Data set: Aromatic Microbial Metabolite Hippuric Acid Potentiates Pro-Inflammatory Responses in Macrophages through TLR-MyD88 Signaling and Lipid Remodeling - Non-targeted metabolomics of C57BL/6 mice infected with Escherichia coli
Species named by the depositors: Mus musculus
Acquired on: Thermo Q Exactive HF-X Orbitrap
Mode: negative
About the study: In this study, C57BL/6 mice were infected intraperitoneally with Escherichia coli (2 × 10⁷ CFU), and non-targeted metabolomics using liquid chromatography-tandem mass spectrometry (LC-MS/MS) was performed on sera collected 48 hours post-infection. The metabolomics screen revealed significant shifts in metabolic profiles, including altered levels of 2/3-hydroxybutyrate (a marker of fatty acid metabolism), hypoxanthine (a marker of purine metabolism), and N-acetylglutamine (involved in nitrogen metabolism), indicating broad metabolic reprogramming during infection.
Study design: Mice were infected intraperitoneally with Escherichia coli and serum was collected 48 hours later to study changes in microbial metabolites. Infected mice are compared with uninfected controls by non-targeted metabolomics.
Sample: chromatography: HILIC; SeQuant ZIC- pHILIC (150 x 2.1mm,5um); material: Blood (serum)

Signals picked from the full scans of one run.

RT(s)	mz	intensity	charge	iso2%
953	647.4399	2.3e5	-	-
953	660.7706	2.1e5	-	-
953	802.0573	1.8e5	-	-
953	586.2987	1.6e5	-	-
953	784.0558	9.9e4	-	-
954	115.0764	4.5e6	-	-
954	585.7970	1.1e6	-	-
954	605.7931	7.0e5	-	-
954	691.7617	6.3e5	-	-
954	532.8144	4.1e5	-	-
954	788.7265	1.8e5	-	-
954	731.4138	1.8e5	-	-
954	99.0442	1.6e5	-	-
954	680.7709	1.5e5	-	-
954	186.1581	9.6e4	-	-
955	638.7795	7.7e5	-	-
955	711.7578	5.8e5	-	-
955	627.7879	3.0e5	-	-
955	594.7969	2.6e5	-	-
955	850.7080	2.3e5	-	-
955	276.9112	9.9e4	-	-
955	184.9614	9.8e4	-	-
956	736.0835	4.4e5	-	-
956	714.0925	4.0e5	-	-
956	665.4406	3.8e5	-	-
956	749.4140	3.4e5	-	-
956	753.4047	2.5e5	-	-
956	817.7229	2.4e5	-	-
956	198.9429	1.9e5	-	-
956	692.2638	1.7e5	-	-
956	94.0298	1.4e5	-	-
956	718.0828	1.3e5	-	-
956	447.8484	1.1e5	-	-
957	700.7619	3.9e5	-	-
957	643.4498	3.1e5	-	-
957	842.0480	2.6e5	-	-
957	784.7358	2.5e5	-	-
957	806.7269	2.5e5	-	-
957	712.2595	1.1e5	-	-
959	157.1233	5.2e6	-	-
959	218.9207	4.2e6	-	-
959	80.0118	4.0e6	-	-
959	87.0451	3.5e6	-	-
959	129.0921	2.5e6	-	-
959	86.9747	1.8e6	-	-
959	78.9591	8.5e5	-	-
959	100.9934	2.2e5	-	-
959	140.9655	2.0e5	-	-
959	877.3688	1.8e5	-	-
959	262.9075	1.7e5	-	-
959	278.8999	1.6e5	-	-
959	158.9441	1.3e5	-	-
959	630.4534	1.1e5	-	-
959	144.9887	1.0e5	-	-
960	162.9558	8.7e5	-	-
960	188.9338	4.6e5	-	-
960	404.8701	3.4e5	-	-
960	162.9765	3.3e5	-	-
960	162.9535	2.7e5	-	-
960	606.2942	1.0e5	-	-
961	236.9313	2.4e6	-	-
961	844.7228	6.2e5	-	-
961	228.9245	5.6e5	-	-
961	684.1088	2.1e5	-	-
962	138.0197	5.4e6	-	-
962	93.0346	5.3e6	-	-
962	121.0295	4.2e6	-	-
962	771.7448	1.2e6	-	-
962	521.8236	9.2e5	-	-
962	296.9193	8.7e5	-	-
962	791.7410	7.9e5	-	-
962	146.9797	6.4e5	-	-
962	188.9441	5.9e5	-	-
962	719.2640	4.7e5	-	-
962	166.9616	3.7e5	-	-
962	860.0486	3.5e5	-	-
962	771.4050	3.3e5	-	-
962	336.8950	2.9e5	-	-
962	362.8768	2.0e5	-	-
962	912.6913	1.7e5	-	-
962	71.9829	1.2e5	-	-
963	470.8420	1.7e6	-	-
963	441.8642	1.1e6	-	-
963	162.9633	1.1e6	-	-
963	145.9788	8.9e5	-	-
963	334.9091	5.4e5	-	-
963	696.7717	4.9e5	-	-
963	294.9125	4.1e5	-	-
963	838.0585	4.1e5	-	-
963	228.9427	3.9e5	-	-
963	162.9769	3.9e5	-	-
963	166.9609	3.1e5	-	-
963	280.8951	3.0e5	-	-
963	128.9805	2.8e5	-	-
963	334.9218	2.8e5	-	-
963	228.9193	2.5e5	-	-
963	162.9696	2.5e5	-	-
963	468.8413	2.3e5	-	-
963	100.9784	2.1e5	-	-
963	789.7397	1.9e5	-	-
963	228.9521	1.9e5	-	-
963	145.0506	1.5e5	-	-
963	185.9762	1.2e5	-	-
964	87.0452	3.4e6	-	-
964	296.9080	1.1e6	-	-
964	228.9250	1.0e6	-	-
964	150.9624	9.3e5	-	-
964	789.4059	8.4e5	-	-
964	270.9426	8.2e5	-	-
964	84.9907	8.0e5	-	-
964	191.9503	4.4e5	-	-
964	739.2612	4.2e5	2	-
964	363.8866	3.9e5	-	-
964	614.8017	3.5e5	-	-
964	897.7054	3.3e5	-	-
964	268.9162	3.0e5	-	-
964	162.9719	2.5e5	-	-
964	188.9603	2.1e5	-	-
964	100.9909	2.0e5	-	-
964	732.7614	1.9e5	-	-
965	298.9057	2.1e6	-	-
965	378.8862	1.5e6	-	-
965	73.7268	6.8e5	-	-
965	499.8282	6.4e5	-	-
965	234.9174	4.3e5	-	-
965	228.9407	4.3e5	-	-
965	648.1190	4.1e5	-	-
965	630.1187	3.8e5	-	-
965	99.0064	3.5e5	-	-
965	394.3653	2.7e5	-	-
965	950.6870	2.7e5	-	-
965	100.0016	2.5e5	-	-
965	860.3825	2.5e5	-	-
965	825.0613	2.3e5	-	-
965	151.9577	2.3e5	-	-
966	546.8255	5.2e6	1	4
966	718.7625	3.8e6	1	-
966	824.7273	3.6e6	1	-
966	559.8151	3.5e6	-	-
966	579.8116	3.1e6	1	-
966	356.9043	2.7e6	-	-
966	430.8494	2.6e6	-	-
966	348.3877	2.4e6	2	-
966	373.8676	2.4e6	-	-
966	368.3839	2.1e6	2	-
966	632.7940	2.0e6	-	-
966	479.8321	1.8e6	-	-
966	526.8292	1.8e6	-	-
966	320.8858	1.6e6	-	-
966	190.9550	1.6e6	-	-
966	124.0015	1.6e6	-	-
966	738.7588	1.5e6	1	-
966	930.6919	1.4e6	-	-
966	250.9399	1.4e6	-	-
966	246.9425	1.2e6	-	-
966	654.7892	8.8e5	-	-
966	83.7250	7.4e5	-	-
966	376.9070	6.8e5	-	-
966	100.2181	6.8e5	-	-
966	420.8647	6.7e5	-	-
966	560.3166	6.5e5	-	-
966	442.8650	6.5e5	-	-
966	73.7275	5.8e5	-	-
966	302.9031	5.5e5	-	-
966	303.9090	5.0e5	-	-
966	389.8775	4.3e5	-	-
966	182.9887	4.3e5	-	-
966	374.3691	3.4e5	-	-
966	82.9744	3.4e5	-	-
966	454.3524	3.3e5	-	-
966	257.9222	2.8e5	-	-
966	864.7194	2.4e5	-	-
966	91.9724	2.4e5	-	-
966	91.9716	2.4e5	-	-
966	480.3336	2.3e5	-	-
966	341.3834	2.3e5	-	-
966	105.0193	2.2e5	-	-
966	230.9475	2.0e5	-	-
966	68.0906	2.0e5	-	-
966	792.2427	1.5e5	-	-
967	484.8508	3.4e6	1	-
967	202.9527	3.2e6	-	-
967	145.9835	3.1e6	-	-
967	364.8776	3.1e6	-	-
967	314.9002	3.0e6	-	-
967	665.7802	3.0e6	1	-
967	393.8639	2.6e6	-	-
967	453.8506	2.5e6	-	-
967	401.3699	2.3e6	-	-
967	685.7764	2.3e6	1	-
967	340.8816	2.2e6	-	-
967	536.8141	1.8e6	-	-
967	446.8461	1.5e6	-	-
967	190.9436	1.2e6	-	-
967	295.4054	1.2e6	-	-
967	280.9211	1.1e6	-	-
967	287.8995	8.1e5	-	-
967	164.9780	8.0e5	-	-
967	613.2991	7.6e5	2	-
967	310.9351	7.4e5	-	-
